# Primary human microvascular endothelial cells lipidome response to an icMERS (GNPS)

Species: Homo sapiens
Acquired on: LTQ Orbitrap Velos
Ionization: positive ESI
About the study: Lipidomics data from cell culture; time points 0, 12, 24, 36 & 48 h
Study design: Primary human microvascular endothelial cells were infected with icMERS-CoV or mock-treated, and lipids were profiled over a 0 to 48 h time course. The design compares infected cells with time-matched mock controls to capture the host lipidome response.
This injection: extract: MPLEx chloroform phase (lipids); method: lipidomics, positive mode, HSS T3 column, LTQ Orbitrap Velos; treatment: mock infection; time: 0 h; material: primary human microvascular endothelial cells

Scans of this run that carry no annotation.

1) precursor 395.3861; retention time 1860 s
m_z = { 95.0849,97.1006,109.1007,111.1163,123.1164,125.1319,127.1114,135.1165,137.1320,149.1319,151.1476,165.1632,177.1632,179.1790,191.1789,193.1944,233.2258,339.2457 };
h = { 42,57,100,75,74,25,19,10,51,24,72,27,10,12,27,13,10,9 };

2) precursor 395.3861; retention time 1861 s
m_z = { 95.0940,97.1041,109.0838,111.0966,123.1015,125.1043,137.1233,151.1358,165.1377,179.1815,191.1501,193.1911,233.2090,235.1990,339.1934,351.4184,359.3396,377.3723 };
h = { 38,28,73,38,62,35,47,100,59,32,32,58,35,26,39,20,63,92 };

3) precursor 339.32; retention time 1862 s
m_z = { 95.0481,97.1103,109.0815,121.1374,123.1534,125.1148,135.1727,137.0908,151.1434,247.2407,265.2261,283.1668,303.3428,321.3447,322.3680 };
h = { 7,8,7,4,9,5,5,5,6,5,7,15,38,100,6 };

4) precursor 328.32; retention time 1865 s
m_z = { 156.1739,212.2362,270.3138,280.2986,298.3089,310.3094,310.3451,328.3198 };
h = { 2,2,2,2,47,4,4,100 };

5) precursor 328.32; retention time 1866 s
m_z = { 250.9238,253.0922,282.2885,298.3538,299.3481,310.2952,311.2962 };
h = { 5,4,5,100,7,62,24 };

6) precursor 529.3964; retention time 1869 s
m_z = { 211.0510,267.1133,361.1552,417.2172,473.2795 };
h = { 10,20,8,100,98 };

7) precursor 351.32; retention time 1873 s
m_z = { 109.1407,123.0260,137.0548,151.1441,165.1772,183.1085,207.1510,211.0969,225.1688,239.1700,249.2019,253.2662,267.2191,295.1837,305.3307,315.2938,333.3160,351.3250 };
h = { 8,8,7,6,8,6,15,6,10,7,6,7,11,7,9,17,100,23 };

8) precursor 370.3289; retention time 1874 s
m_z = { 312.3373,323.3456,324.3213,334.3567,340.3689,352.3519,353.3267 };
h = { 9,4,6,24,10,100,5 };

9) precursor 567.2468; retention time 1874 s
m_z = { 104.1063,184.0728,211.2045,311.2931,312.2968,322.0129,507.4373 };
h = { 8,10,4,100,64,7,5 };

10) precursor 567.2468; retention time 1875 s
m_z = { 211.1866,284.3153,311.3445,322.0869,507.5699,511.4175,548.7070,549.5811,550.4388 };
h = { 4,100,6,6,6,5,13,47,63 };

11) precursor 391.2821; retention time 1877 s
m_z = { 113.0607,148.9717,166.9803,261.0583,279.0977,373.2823 };
h = { 35,100,20,28,93,12 };

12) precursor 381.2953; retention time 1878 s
m_z = { 137.1265,151.1440,165.1867,179.1803,193.1241,237.1519,307.2412,321.3554,324.3902,325.3022,335.3448,363.3525 };
h = { 9,9,6,6,4,5,4,6,5,20,11,100 };

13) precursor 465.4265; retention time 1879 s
m_z = { 95.0848,97.1005,109.1006,111.0798,111.1162,121.1005,123.1163,135.1163,137.0955,137.1319,139.1111,149.1318,151.1475,163.1475,165.1628,177.1633,191.1788,447.4177 };
h = { 47,37,100,27,31,25,71,15,26,38,23,22,48,22,13,14,17,61 };

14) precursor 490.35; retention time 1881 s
m_z = { 205.1581,206.1611,233.1528,234.1556,235.1569,251.1620,252.1662,253.1704,283.2611,309.2768,321.1223,322.1271,377.1861,378.1891,434.2514 };
h = { 7,6,9,14,8,6,11,7,4,8,11,14,33,100,32 };

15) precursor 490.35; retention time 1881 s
m_z = { 329.2112,378.1972,433.1187,434.2420,473.3418 };
h = { 4,4,10,52,100 };

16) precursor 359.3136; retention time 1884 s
m_z = { 149.1398,191.1763,201.1953,215.1544,303.2601,341.2973,342.3064 };
h = { 7,7,4,5,4,100,5 };

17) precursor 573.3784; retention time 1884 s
m_z = { 102.1274,130.8851,140.0530,240.2132,252.0852,286.3094,287.3123,289.2292,443.7695,457.2904,461.3468,463.0006,467.8048,515.4413 };
h = { 75,23,21,21,24,61,60,21,24,34,100,22,24,32 };

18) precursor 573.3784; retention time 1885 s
m_z = { 460.6911,461.5291,513.5116,515.3575,517.3685,528.6116,555.4001,556.3944,564.2345 };
h = { 4,17,4,13,12,4,100,16,7 };

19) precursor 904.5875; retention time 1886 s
m_z = { 227.2460,255.2869,256.2498,283.2492,286.9736,309.2388,341.2206,385.4030,397.3331,635.5462,817.6920,819.6011,843.6500,869.7187,874.4675,875.1467,886.9749,887.7610 };
h = { 16,24,10,9,10,13,7,9,7,10,8,7,7,7,21,7,22,100 };

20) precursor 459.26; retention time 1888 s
m_z = { 347.1392,403.2017,459.2637 };
h = { 23,100,22 };

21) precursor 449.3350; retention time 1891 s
m_z = { 123.1455,151.1941,165.1665,391.4128,393.1695,403.3958,413.3810,421.4563,431.4099,432.2636 };
h = { 6,5,5,14,12,8,10,4,100,7 };

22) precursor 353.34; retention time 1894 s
m_z = { 95.0849,97.1005,107.0851,109.1006,111.1163,121.1006,123.1163,125.0956,125.1319,135.1162,137.1318,149.1319,151.1475,163.1477,191.1788,317.3189,335.3316,353.3389 };
h = { 16,18,7,37,17,8,22,11,7,8,13,20,14,7,11,7,8,100 };

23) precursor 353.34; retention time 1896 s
m_z = { 83.1036,107.1170,111.1530,139.1354,149.1309,151.1512,167.1615,191.1679,193.1746,209.2207,233.2497,265.1997,277.3048,295.3274,297.2347,317.3295,335.3650,336.3656 };
h = { 5,4,12,7,20,11,7,27,8,5,9,4,5,5,8,57,100,33 };

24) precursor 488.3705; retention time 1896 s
m_z = { 135.0798,149.0955,149.1318,163.0745,163.1474,165.1631,177.0903,181.0852,187.1473,191.1422,195.1371,205.1579,209.1527,215.1422,233.1525,251.1631,345.2052,453.3344 };
h = { 14,18,8,7,12,7,10,8,9,17,13,51,19,12,100,91,13,8 };

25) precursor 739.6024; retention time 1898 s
m_z = { 255.3228,399.2877,473.3910,633.6866,641.7169,642.6201,665.6470,679.9444,681.4636,693.7701,694.6454,709.6342,721.6011,722.6904,723.5883,728.6006,730.8150,739.6002 };
h = { 10,77,12,14,10,9,85,16,19,9,13,11,100,25,16,16,18,82 };

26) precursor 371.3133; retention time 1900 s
m_z = { 111.0417,129.0268,130.0294,147.0526,148.0571,241.1464,242.1858,259.1968,260.1882,354.3587 };
h = { 7,37,14,33,10,18,27,64,100,7 };

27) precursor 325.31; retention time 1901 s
m_z = { 111.1187,123.1355,135.0942,171.1107,241.2508,255.2182,267.2963,269.2826,289.3130,293.2882,307.3068,308.3600,325.3132 };
h = { 6,6,5,5,11,11,4,12,19,6,100,8,23 };

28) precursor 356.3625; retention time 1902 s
m_z = { 282.3432,300.3250,310.3015,328.3724,338.3837,339.4110 };
h = { 5,10,10,7,100,15 };

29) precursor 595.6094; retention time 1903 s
m_z = { 298.3028,437.3993,453.4216,535.5046,537.3496,539.4012,577.4655,578.4118 };
h = { 100,8,4,5,6,6,16,14 };

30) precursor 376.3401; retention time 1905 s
m_z = { 151.1526,157.1480,265.2830,293.1402,321.1142,341.3020,358.4114,359.3494 };
h = { 5,5,7,10,67,11,27,100 };

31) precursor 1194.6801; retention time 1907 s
m_z = { 325.2577,570.3007,625.5621,665.2826,736.4658,886.5817,903.8223,909.3387,1036.8210,1038.5682,1041.8098,1049.7781,1135.3401,1141.1603,1159.9514,1162.5938,1177.1216,1177.9557 };
h = { 19,22,22,14,16,15,27,21,16,15,14,18,24,35,29,22,30,100 };

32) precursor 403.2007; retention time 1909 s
m_z = { 137.0361,291.1714,329.2765,347.1597,348.2033,384.3773,385.3562 };
h = { 4,4,16,100,6,8,20 };

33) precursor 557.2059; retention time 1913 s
m_z = { 183.2009,340.0534,501.4465,538.7245,540.0209 };
h = { 7,8,7,7,100 };

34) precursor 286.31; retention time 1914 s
m_z = { 177.0629,226.2803,230.2098,269.2468 };
h = { 11,14,9,100 };

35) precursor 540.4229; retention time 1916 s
m_z = { 123.1163,283.2620,340.3194,366.3348,540.4231 };
h = { 17,11,100,5,23 };

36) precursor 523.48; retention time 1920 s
m_z = { 197.2277,239.1927,311.3139,312.3244,349.3750,377.3986,421.4441,435.5087,449.3138,463.4453,465.3859,467.4492,477.4967,478.4821,487.4109,505.4877,506.4577 };
h = { 4,5,7,5,6,4,5,11,6,12,16,7,14,4,20,100,99 };

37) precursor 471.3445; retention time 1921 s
m_z = { 95.0848,109.1006,121.1006,123.1163,135.0797,139.0750,151.1475,153.0903,163.1474,165.1630,187.1472,191.1423,205.1580,207.1372,209.1528,233.1526,251.1633,345.2052 };
h = { 25,52,21,39,21,23,26,27,59,80,20,31,74,22,100,80,51,23 };

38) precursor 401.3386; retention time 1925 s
m_z = { 163.1270,175.1054,271.2361,275.2869,345.2526,365.3252,366.3566,383.3473,384.3336,401.3362 };
h = { 5,6,6,6,6,56,5,100,14,62 };

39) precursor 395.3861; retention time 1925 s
m_z = { 95.0848,97.1005,109.1006,111.1162,121.1005,123.1163,125.1318,127.1112,135.1162,137.1319,149.1319,151.1474,163.1476,165.1630,177.1630,179.1787,191.1786,193.1940 };
h = { 51,54,100,54,12,81,16,17,10,46,25,69,10,21,8,7,18,9 };

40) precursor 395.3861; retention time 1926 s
m_z = { 97.0695,109.0659,111.0691,123.0954,125.0878,137.0948,151.0939,165.1503,179.1579,191.1034,193.2045,233.1445,335.3210,339.2106,351.3614,354.3375,359.3383,377.3330 };
h = { 11,22,11,21,11,16,41,20,10,12,16,11,13,10,12,17,28,100 };

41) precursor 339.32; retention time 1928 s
m_z = { 95.1051,97.1187,111.1341,123.1095,135.1628,137.1265,149.1665,225.1892,247.2821,265.2456,283.3383,303.3219,321.3262,322.3645 };
h = { 8,6,10,7,8,4,6,7,6,5,11,33,100,5 };

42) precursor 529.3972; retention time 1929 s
m_z = { 211.0515,267.1134,361.1548,417.2170,473.2794 };
h = { 7,13,13,100,74 };

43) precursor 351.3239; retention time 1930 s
m_z = { 95.0849,97.1005,109.1006,111.1162,113.0591,123.1163,137.0955,137.1320,141.0904,151.1474,165.1266,165.1630,179.1425,179.1789,183.1373,315.3029,333.3139,351.3214 };
h = { 71,39,88,36,36,85,23,97,31,47,29,36,25,31,82,23,57,100 };

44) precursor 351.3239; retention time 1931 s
m_z = { 123.1072,151.1246,165.1415,179.2197,183.1299,197.1003,207.1857,221.1706,225.1503,239.2140,249.2168,253.2123,267.2230,281.2458,295.2135,305.2810,315.2995,333.3174 };
h = { 9,7,9,7,8,7,15,8,8,9,8,11,13,8,7,13,14,100 };

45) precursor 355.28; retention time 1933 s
m_z = { 88.1090,113.0769,131.0134,151.1723,233.1891,242.2100,243.1662,267.2608,281.3161,285.1880,299.1974,300.2555,313.3398,319.3377,320.3782,323.3690,327.4008,337.3127 };
h = { 11,13,41,7,32,20,100,22,11,12,95,8,8,15,10,8,41,91 };

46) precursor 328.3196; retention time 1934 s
m_z = { 298.3457,299.3660,310.3201,311.3147 };
h = { 100,5,29,35 };

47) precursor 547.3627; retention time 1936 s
m_z = { 475.2766,489.3522,490.3162,491.3555,511.4131,515.5270,529.5135,530.5495 };
h = { 9,11,6,13,7,4,65,100 };

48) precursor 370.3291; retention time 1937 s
m_z = { 310.3052,328.3306,334.3357,340.3981,352.3314,353.3038 };
h = { 5,9,20,12,100,9 };

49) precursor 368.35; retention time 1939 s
m_z = { 95.0848,102.0906,109.1006,123.1162,282.3144,298.3089,309.3140,310.3087,322.3451,323.3299,326.3404,337.3089,340.3560,350.3400,368.3532 };
h = { 2,2,2,2,10,22,8,9,2,14,2,5,40,39,100 };

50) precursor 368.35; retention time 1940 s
m_z = { 298.2914,309.3549,310.2872,337.3985,340.3726,350.3539,351.3563 };
h = { 17,5,8,9,41,100,4 };

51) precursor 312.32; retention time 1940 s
m_z = { 97.1006,256.2635 };
h = { 73,100 };

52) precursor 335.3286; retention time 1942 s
m_z = { 198.2318,212.2320,226.2211,301.2859,318.3580,319.3382 };
h = { 6,5,5,36,9,100 };

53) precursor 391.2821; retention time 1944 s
m_z = { 71.1054,113.0878,149.0312,167.0436,261.0758,279.1712,373.4203 };
h = { 15,37,100,21,25,92,10 };

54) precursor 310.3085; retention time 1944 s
m_z = { 184.1798,212.2072,226.1885,240.2546,254.2523,275.2779,292.2942,293.3205 };
h = { 8,12,9,12,10,53,4,100 };

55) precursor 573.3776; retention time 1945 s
m_z = { 270.3350,271.3362,461.3846,510.4166,513.3979,515.4811,516.4658,517.2805,537.5477,555.3214,556.3193 };
h = { 9,5,6,4,6,10,5,8,5,100,8 };

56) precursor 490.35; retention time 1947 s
m_z = { 321.1230,322.1272,377.1864,378.1894,434.2516 };
h = { 16,23,35,100,19 };

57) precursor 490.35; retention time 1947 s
m_z = { 378.2182,433.2440,434.2528,472.5177,473.3575 };
h = { 7,17,100,8,62 };

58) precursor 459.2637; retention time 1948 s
m_z = { 291.0765,347.1390,366.4078,403.2015,459.2634 };
h = { 7,42,8,100,9 };

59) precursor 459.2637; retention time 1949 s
m_z = { 403.2035 };
h = { 100 };

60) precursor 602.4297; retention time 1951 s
m_z = { 270.3225,339.4181,340.3371,455.4200,489.4797,515.2969,539.4516,543.3721,544.5018,545.5540,546.3395,557.4244,567.3675,583.4368,584.5610,585.4662,593.3618,594.0105 };
h = { 47,5,5,6,11,100,8,6,9,5,19,19,9,22,62,63,11,6 };

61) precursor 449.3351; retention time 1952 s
m_z = { 123.1030,151.1606,165.1684,375.4080,389.3540,391.3796,393.1578,403.4255,405.3918,413.3630,421.4005,431.3928,432.3531 };
h = { 10,5,4,5,8,16,11,5,4,11,5,100,8 };

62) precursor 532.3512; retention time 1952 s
m_z = { 293.2024,363.1636,364.1688,378.1894,419.1949,420.1990,475.2515,476.2603,513.4182,514.4047 };
h = { 5,11,24,4,31,100,5,42,5,5 };

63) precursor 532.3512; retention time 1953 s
m_z = { 420.2957,475.1849,476.2372,514.3755,515.3499 };
h = { 6,19,100,18,10 };

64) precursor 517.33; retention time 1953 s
m_z = { 227.1999,331.1444,347.1395,348.1429,349.1454,387.2067,403.2014,404.2050,405.2082,443.2684,460.2674,461.2716,517.3359 };
h = { 4,4,6,20,19,21,8,55,100,11,8,33,4 };

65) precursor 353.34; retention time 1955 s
m_z = { 95.0848,97.1005,107.0850,109.1006,111.1163,121.1006,123.1163,125.0955,125.1319,135.1163,137.1319,149.1318,151.1475,163.1475,191.1790,317.3186,335.3304,353.3377 };
h = { 19,22,8,49,22,11,28,16,10,9,13,29,21,7,15,8,11,100 };

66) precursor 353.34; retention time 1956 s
m_z = { 95.0802,97.1018,123.1244,125.1255,137.1223,149.1189,151.1310,165.2085,167.0980,177.1962,191.2421,193.2232,205.1922,233.2754,277.2330,317.2891,335.2719,336.3153 };
h = { 7,9,17,13,10,21,11,7,9,9,26,6,6,7,8,50,100,40 };

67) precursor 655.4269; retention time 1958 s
m_z = { 270.2774,597.5865,599.3284,636.9613,638.2418 };
h = { 4,10,6,6,100 };

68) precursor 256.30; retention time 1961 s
m_z = { 137.1220,196.1465,201.0714,239.2464 };
h = { 4,10,5,100 };

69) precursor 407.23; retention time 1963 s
m_z = { 109.1234,111.1137,123.1149,137.1693,165.0773,182.9785,277.1570,295.1052,349.3846,351.3464,389.4032 };
h = { 7,5,9,5,9,38,6,100,8,5,64 };

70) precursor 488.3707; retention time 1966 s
m_z = { 109.1006,135.0799,135.1165,149.0953,153.0900,163.1474,165.1630,177.0903,181.0850,191.1423,195.1371,205.1579,209.1528,215.1423,233.1526,251.1631,345.2045,376.2030 };
h = { 10,24,10,10,9,17,19,10,12,19,20,51,50,12,98,100,32,13 };

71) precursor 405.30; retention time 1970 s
m_z = { 99.1305,127.1591,149.0331,233.1702,247.1145,261.0938,265.1659,275.1566,279.3022,289.1023,293.2379,307.3317,321.3785,331.3059,347.4064,349.3297,387.3808,388.3294 };
h = { 27,33,19,9,48,31,19,51,17,26,14,19,13,7,10,20,100,9 };

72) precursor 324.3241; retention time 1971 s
m_z = { 95.0848,97.1005,107.0851,109.1005,111.1161,121.1008,123.1163,125.0955,135.0798,135.1164,137.1320,149.1318,163.1473,282.3141,283.3168,289.2878,307.2979,324.3247 };
h = { 7,4,2,6,3,3,4,2,2,4,2,2,2,4,2,3,20,100 };

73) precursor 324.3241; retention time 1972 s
m_z = { 69.0390,95.1189,111.0854,121.0604,123.1374,135.1248,163.1344,177.2149,181.2314,255.3177,257.2643,265.2544,267.2699,269.3088,280.2460,283.3035,307.3212,308.3553 };
h = { 8,6,6,6,9,9,7,5,5,5,9,5,5,7,6,5,100,8 };

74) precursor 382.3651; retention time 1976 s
m_z = { 354.4017,364.3555 };
h = { 100,21 };
